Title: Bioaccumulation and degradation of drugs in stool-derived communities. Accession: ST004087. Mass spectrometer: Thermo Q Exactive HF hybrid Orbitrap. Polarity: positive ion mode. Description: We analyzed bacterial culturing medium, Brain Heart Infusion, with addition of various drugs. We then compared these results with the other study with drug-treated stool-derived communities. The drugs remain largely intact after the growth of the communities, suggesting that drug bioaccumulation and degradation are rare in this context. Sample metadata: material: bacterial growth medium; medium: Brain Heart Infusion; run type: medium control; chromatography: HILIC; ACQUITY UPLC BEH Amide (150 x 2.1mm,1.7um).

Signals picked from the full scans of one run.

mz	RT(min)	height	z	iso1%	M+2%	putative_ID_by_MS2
86.0604	0.73	1.4e8	1	5	-
146.0812	0.73	1.1e8	1	7	1
128.0708	0.73	8.6e6	1	7	-
156.0656	0.76	4.9e6	1	9	-
322.0234	0.76	3.6e6	1	10	16
363.0500	0.76	3.0e6	1	13	-
174.0761	0.76	3.0e6	-	-	-	C7H12NO4+
164.0740	0.76	3.0e6	-	-	-	C6H14NO2S+
267.1341	0.77	5.4e6	1	15	5
120.0445	0.77	3.4e6	-	-	-	C7H6NO+
153.0659	0.77	1.2e8	-	-	-	C7H8N2O2 [M+H]+
245.0922	0.77	3.2e6	1	18	-	C13H13N2O3+
168.0656	0.78	1.6e7	1	9	9	C8H10NO3+
195.0765	0.79	1.9e7	1	10	-	C9H11N2O3+
105.0338	0.79	1.6e7	-	-	-
120.0446	0.79	9.8e6	1	7	-	C7H6NO+
158.0813	0.79	6.1e6	1	7	-
316.0380	0.79	3.9e6	1	14	19
275.0114	0.79	3.2e6	1	13	7
105.0338	0.80	2.3e7	1	7	-
413.0432	0.80	1.6e7	1	22	5
180.0656	0.81	4.5e7	1	9	-	C9H10NO3+
188.1071	0.81	1.3e7	1	13	3	C12H14NO+
418.0745	0.81	5.7e6	1	19	5
110.0651	0.81	3.9e6	1	9	-
185.0970	0.81	9.1e6	1	10	-
266.1025	0.81	3.1e6	1	15	-
153.0659	0.82	1.3e8	1	8	-	C7H9N2O2+
154.0499	0.82	9.1e6	1	7	-
116.0709	0.82	8.9e6	1	6	61	C5H10NO2+
160.0969	0.82	8.3e6	1	8	-	C7H14NO3+
138.0551	0.82	5.7e6	1	7	-
136.0394	0.82	5.5e6	1	7	-
150.1278	0.82	4.8e6	1	13	-	C10H16N+
182.0813	0.82	4.4e6	-	-	-
121.0286	0.82	3.7e6	1	10	-	C7H5O2+
130.1592	0.83	1.7e8	1	0	-
131.1625	0.83	1.5e7	1	4	-
218.1024	0.83	4.1e6	1	13	-	C9H16NO5+
298.0970	0.84	2.3e7	1	11	4	5'-methylthioadenosine, C11H15N5O3S [M+H]+
